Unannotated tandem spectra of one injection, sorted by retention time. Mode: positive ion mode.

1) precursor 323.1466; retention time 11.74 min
[109.0351,72]
[132.9543,72]
[155.0862,66]
[185.0588,78]
[186.0959,74]
[196.9821,72]
[200.0456,72]
[209.0807,64]
[219.1778,80]
[225.0833,72]
[235.0752,83]
[237.1135,66]
[239.0701,123]
[255.0672,199]
[257.1167,97]
[262.9534,76]
[270.0738,93]
[271.0994,121]
[281.0793,243]
[297.9786,72]
[321.1658,143]
[323.1479,1000]

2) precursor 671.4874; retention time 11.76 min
[85.0994,44]
[105.0451,37]
[163.0748,44]
[221.0724,37]
[252.1309,38]
[323.1501,42]
[335.1871,43]
[335.2208,256]
[336.2222,44]
[337.2650,71]
[363.2675,36]
[391.2452,88]
[417.2810,39]
[431.0897,42]
[432.2524,37]
[545.4494,42]
[594.1701,48]
[616.4954,37]
[668.3643,40]
[668.4703,52]
[669.4683,49]
[671.4850,1000]

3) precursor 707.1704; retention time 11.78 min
[128.9153,37]
[227.0420,46]
[268.9939,59]
[282.0525,45]
[298.0991,38]
[343.0133,35]
[357.0728,40]
[361.0397,47]
[383.2045,37]
[409.2552,42]
[419.2057,37]
[429.0944,38]
[447.1362,36]
[451.3623,42]
[577.5151,51]
[645.4972,45]
[646.4634,94]
[647.4951,51]
[705.3798,42]
[705.4420,36]
[705.5007,54]
[707.1705,1000]

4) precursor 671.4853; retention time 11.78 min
[117.0678,38]
[148.0663,43]
[228.0285,43]
[240.1004,50]
[297.1186,41]
[335.2194,135]
[337.2724,41]
[359.0297,82]
[360.0192,41]
[391.2478,87]
[429.0815,70]
[431.0826,55]
[441.3077,51]
[544.6456,42]
[545.4186,41]
[565.1345,45]
[659.0386,39]
[668.4974,39]
[669.2855,53]
[669.3434,58]
[669.5195,46]
[671.4886,1000]

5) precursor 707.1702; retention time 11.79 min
[95.0855,59]
[123.0418,71]
[135.0077,69]
[183.0406,73]
[183.1730,59]
[223.0624,58]
[225.0629,78]
[237.1236,74]
[239.8154,77]
[282.0506,87]
[298.0797,62]
[313.2603,58]
[325.1614,59]
[333.2218,56]
[358.0659,84]
[371.1057,113]
[431.0977,56]
[434.3712,65]
[577.5134,261]
[646.4872,82]
[705.5122,80]
[707.1705,1000]

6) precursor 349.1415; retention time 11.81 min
[80.9473,181]
[85.0288,92]
[117.0727,100]
[138.0553,149]
[140.0752,185]
[181.0864,112]
[184.8569,104]
[211.0978,133]
[221.1228,157]
[235.9874,129]
[245.0720,153]
[273.1422,125]
[291.1902,129]
[291.2493,76]
[293.1296,108]
[347.1410,120]
[347.2581,72]
[349.1422,1000]

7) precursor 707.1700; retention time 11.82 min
[96.0918,107]
[150.1036,113]
[153.1271,124]
[181.0837,138]
[198.0780,130]
[229.1312,116]
[274.9629,113]
[323.1476,113]
[357.0511,119]
[391.2520,153]
[439.1827,113]
[508.8758,150]
[577.3643,150]
[577.5090,407]
[578.5396,127]
[579.5422,181]
[603.4562,161]
[661.4483,113]
[705.3718,226]
[705.4416,121]
[705.5470,325]
[707.1738,1000]

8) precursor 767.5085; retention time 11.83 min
[147.0472,32]
[164.9847,28]
[192.0329,26]
[194.9925,30]
[205.1633,30]
[243.1654,35]
[266.0888,27]
[291.1981,40]
[299.0604,32]
[314.2800,37]
[335.2517,37]
[348.2412,38]
[455.2328,68]
[511.2576,107]
[521.4208,33]
[589.4811,27]
[601.5164,37]
[603.4614,195]
[604.4639,99]
[605.4628,33]
[765.4753,73]
[767.5082,1000]

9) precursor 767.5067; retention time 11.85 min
[116.0739,19]
[123.0815,23]
[166.9852,18]
[169.1078,16]
[178.9991,18]
[228.9990,23]
[291.1954,33]
[313.2766,34]
[347.2209,21]
[367.1778,19]
[455.2431,73]
[456.2433,43]
[507.4024,19]
[511.2642,81]
[564.4760,32]
[601.5391,20]
[603.4623,215]
[604.4684,67]
[605.4636,21]
[643.4426,17]
[765.5051,27]
[767.5101,1000]

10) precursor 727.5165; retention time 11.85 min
[81.0712,38]
[83.0873,41]
[119.0469,67]
[147.0431,1000]
[148.0482,77]
[148.9973,67]
[276.2701,73]
[295.1532,34]
[530.4952,47]
[548.5070,36]
[563.4655,74]
[564.4810,32]
[597.4901,34]
[599.4993,112]
[600.5128,49]
[601.5175,72]
[710.5558,43]
[723.4850,38]
[724.5045,153]
[725.4275,54]
[725.4999,82]
[727.5096,153]

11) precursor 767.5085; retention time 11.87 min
[100.9967,19]
[187.0358,19]
[250.1808,20]
[256.2199,20]
[291.1999,53]
[292.2002,36]
[293.1346,20]
[294.1396,24]
[313.2650,39]
[339.2957,20]
[347.2208,25]
[348.2193,43]
[455.2392,140]
[511.2648,86]
[512.2596,25]
[603.3478,24]
[603.4620,247]
[604.4650,101]
[647.4688,25]
[653.4581,19]
[765.5265,22]
[767.5059,1000]

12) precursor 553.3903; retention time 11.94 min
[81.0686,40]
[99.0423,22]
[120.0827,23]
[147.0999,23]
[243.2158,33]
[248.2320,22]
[260.2401,148]
[261.2406,73]
[272.2637,24]
[296.2552,23]
[514.4719,24]
[515.4761,27]
[532.4767,165]
[533.4703,25]
[550.4567,239]
[550.6314,220]
[551.3059,36]
[551.3508,25]
[551.3994,33]
[551.4589,49]
[551.6307,83]
[553.3914,1000]

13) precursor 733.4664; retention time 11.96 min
[81.0699,36]
[95.0876,32]
[111.0436,32]
[135.1191,32]
[137.0599,402]
[161.0977,41]
[183.0378,31]
[203.1826,34]
[221.1889,39]
[231.1762,80]
[249.1848,115]
[277.1811,548]
[278.1881,60]
[313.2782,81]
[314.2769,32]
[351.2197,63]
[589.4478,1000]
[590.4514,417]
[591.4581,90]
[607.4614,128]
[608.4570,53]
[731.5573,32]

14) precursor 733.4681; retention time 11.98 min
[111.0446,61]
[123.0805,36]
[133.1069,31]
[137.0592,387]
[165.0921,37]
[175.1122,59]
[179.1053,30]
[183.0428,44]
[203.1757,33]
[213.1628,34]
[221.1917,61]
[231.1728,93]
[249.1857,141]
[277.1803,403]
[278.1820,62]
[313.2775,97]
[351.2206,49]
[589.4485,1000]
[590.4489,340]
[591.4506,95]
[607.4536,177]
[608.4645,65]

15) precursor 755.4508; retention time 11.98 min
[119.0834,60]
[135.1139,79]
[148.9985,74]
[159.1176,69]
[177.0580,117]
[261.2177,183]
[262.2303,77]
[313.2759,268]
[317.1699,93]
[335.2623,217]
[336.2596,67]
[373.2000,133]
[531.4019,139]
[573.4916,108]
[591.4987,82]
[611.4321,66]
[611.4595,92]
[612.4311,65]
[629.4409,939]
[630.4380,267]
[631.4459,128]
[755.4517,1000]

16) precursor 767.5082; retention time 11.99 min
[82.9444,13]
[109.1052,12]
[149.0006,22]
[151.0738,15]
[194.9957,13]
[291.1976,105]
[292.2012,18]
[313.2735,24]
[347.2208,47]
[348.2398,16]
[455.2428,110]
[511.2672,61]
[512.2766,27]
[513.2734,13]
[603.4591,345]
[604.3953,17]
[604.4606,131]
[605.4651,19]
[643.4451,21]
[644.5326,12]
[764.5367,13]
[767.5098,1000]

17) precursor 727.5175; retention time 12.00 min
[95.0867,51]
[107.0848,48]
[119.0485,100]
[137.0595,104]
[147.0440,1000]
[148.0488,94]
[148.9986,70]
[183.0404,80]
[249.1845,64]
[277.1850,66]
[459.3133,42]
[563.4711,82]
[589.4484,104]
[598.4816,42]
[599.5118,95]
[600.5099,61]
[601.5180,114]
[602.5256,70]
[724.5045,124]
[725.4251,216]
[725.4963,85]
[727.5157,360]

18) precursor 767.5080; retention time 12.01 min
[177.1334,10]
[194.9957,11]
[197.0814,21]
[205.0806,10]
[211.1025,13]
[291.1944,37]
[325.2513,10]
[347.2198,58]
[455.2390,114]
[456.2454,23]
[511.2695,37]
[512.2842,20]
[603.4596,291]
[604.4682,126]
[605.4827,17]
[642.4075,11]
[763.6212,16]
[764.2224,11]
[765.3465,12]
[765.4683,15]
[765.5086,15]
[767.5067,1000]

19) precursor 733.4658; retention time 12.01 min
[95.0845,32]
[123.1155,45]
[135.1177,36]
[137.0597,387]
[138.0631,63]
[163.1113,49]
[167.1063,31]
[231.1773,75]
[241.1602,51]
[249.1865,148]
[277.1796,464]
[278.1814,79]
[313.2709,55]
[314.2763,53]
[351.2162,57]
[587.4642,34]
[589.4467,1000]
[590.4501,386]
[591.4553,110]
[607.4583,193]
[608.4575,101]
[611.4749,31]

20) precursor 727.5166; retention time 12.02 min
[85.1012,52]
[109.1040,48]
[119.0487,52]
[121.0986,61]
[137.0593,160]
[147.0441,1000]
[148.0463,184]
[148.9964,198]
[249.1838,97]
[277.1814,122]
[563.4644,79]
[564.4710,51]
[589.4434,118]
[598.4931,51]
[599.5076,65]
[601.5275,100]
[602.5183,52]
[723.4913,51]
[724.4962,149]
[725.4260,206]
[725.5020,72]
[727.5208,212]

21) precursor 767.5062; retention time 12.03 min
[91.0529,50]
[95.0835,64]
[107.9635,86]
[115.9655,48]
[123.0455,49]
[151.0756,71]
[177.1273,47]
[178.9992,45]
[184.8853,45]
[215.0216,78]
[291.1902,136]
[309.1459,79]
[319.1579,47]
[347.2286,77]
[455.2503,97]
[511.2617,73]
[603.4611,270]
[604.4688,149]
[641.4279,64]
[653.4751,65]
[764.5510,84]
[767.5049,1000]

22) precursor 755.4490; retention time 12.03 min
[123.0445,58]
[137.0569,133]
[147.0426,45]
[148.9945,46]
[184.0694,55]
[269.1728,56]
[318.1829,55]
[335.1830,104]
[351.2214,67]
[373.1994,109]
[375.2537,48]
[461.2618,89]
[492.3861,51]
[531.4031,230]
[532.4114,126]
[611.4535,111]
[612.4242,63]
[627.4543,147]
[629.4404,1000]
[630.4379,178]
[631.4337,68]
[755.4482,791]

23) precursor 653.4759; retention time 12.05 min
[124.0432,63]
[125.0600,57]
[137.0577,184]
[147.1170,50]
[249.1827,90]
[264.2002,63]
[277.0619,50]
[317.1435,70]
[317.2057,250]
[318.2137,66]
[327.1440,67]
[337.2744,66]
[341.3129,67]
[455.2378,51]
[471.1492,71]
[531.4019,182]
[595.1943,67]
[617.4843,96]
[618.4826,87]
[650.8328,61]
[651.4617,1000]
[653.4721,684]

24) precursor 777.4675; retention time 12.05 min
[96.0884,130]
[101.0685,169]
[148.9993,336]
[149.0953,108]
[176.9972,114]
[182.1139,90]
[283.1141,88]
[335.2506,123]
[339.1559,96]
[339.2809,99]
[355.1849,96]
[361.8919,94]
[495.4234,112]
[601.4993,243]
[617.5010,118]
[651.4568,621]
[652.4600,390]
[669.4670,85]
[774.5057,250]
[775.3574,86]
[775.4601,177]
[777.4614,1000]

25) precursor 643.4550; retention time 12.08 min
[80.9393,19]
[117.0913,20]
[135.0431,25]
[166.1188,21]
[173.1273,23]
[175.1476,19]
[186.1294,20]
[197.0784,26]
[223.0923,20]
[253.1039,21]
[293.1940,21]
[313.2783,55]
[331.1875,125]
[332.1953,30]
[339.2228,20]
[345.1350,24]
[351.2358,22]
[387.2140,64]
[392.2155,26]
[640.3818,32]
[641.3336,22]
[643.4554,1000]

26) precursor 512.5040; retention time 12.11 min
[99.0765,69]
[139.1073,80]
[193.0855,72]
[206.2010,65]
[221.1221,57]
[223.0594,67]
[228.2442,65]
[230.2558,80]
[231.0724,72]
[256.2630,563]
[265.1843,64]
[282.0743,165]
[283.2648,400]
[284.2668,98]
[300.0982,99]
[301.1746,62]
[322.1760,59]
[390.2597,64]
[455.2994,82]
[508.4280,69]
[510.2827,108]
[512.5077,1000]

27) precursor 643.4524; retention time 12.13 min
[131.0827,169]
[132.9849,193]
[209.0825,198]
[231.0972,251]
[235.1288,179]
[254.9848,193]
[255.1536,193]
[267.2147,184]
[283.1197,193]
[298.8809,179]
[335.2200,1000]
[341.1519,174]
[343.1938,184]
[366.1593,184]
[391.2417,416]
[519.3997,213]
[629.4600,184]
[640.9092,184]
[641.3088,251]
[641.3383,256]
[641.4526,179]
[643.4597,246]

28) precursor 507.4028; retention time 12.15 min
[81.0694,163]
[83.0859,154]
[100.0864,67]
[107.0870,71]
[109.0976,90]
[133.1038,69]
[223.0894,67]
[229.0874,66]
[236.1298,62]
[251.0649,103]
[255.1090,64]
[256.2634,117]
[261.1438,69]
[265.0855,89]
[281.0755,145]
[283.2584,103]
[311.2870,85]
[438.1490,103]
[467.1661,64]
[505.2825,72]
[505.3369,99]
[507.4068,1000]

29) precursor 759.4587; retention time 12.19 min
[137.0572,373]
[147.1156,386]
[148.9979,994]
[177.0511,237]
[184.0715,208]
[193.0835,198]
[249.1488,286]
[267.0916,188]
[281.1376,250]
[531.3880,270]
[532.4152,292]
[613.4772,445]
[615.4599,510]
[616.4706,299]
[629.4687,230]
[633.4426,377]
[634.4490,471]
[741.4520,578]
[742.4491,286]
[755.4760,192]
[757.4337,227]
[759.4601,1000]

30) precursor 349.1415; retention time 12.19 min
[123.0394,140]
[151.0934,125]
[166.0668,102]
[176.0460,132]
[180.0705,94]
[180.9460,106]
[192.0961,106]
[193.9697,94]
[194.0072,125]
[207.0685,102]
[213.0094,121]
[213.0574,94]
[254.9534,91]
[263.1267,128]
[281.1103,147]
[289.1649,94]
[291.1640,106]
[291.2354,106]
[333.2955,132]
[347.1784,275]
[347.2144,143]
[349.1418,1000]

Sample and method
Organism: Citrus sinensis
Mass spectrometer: maXis 4G
Preparation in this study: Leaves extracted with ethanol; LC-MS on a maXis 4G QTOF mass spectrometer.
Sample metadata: material: leaf; extract: ethanol; method: maXis 4G LC-MS
Dataset: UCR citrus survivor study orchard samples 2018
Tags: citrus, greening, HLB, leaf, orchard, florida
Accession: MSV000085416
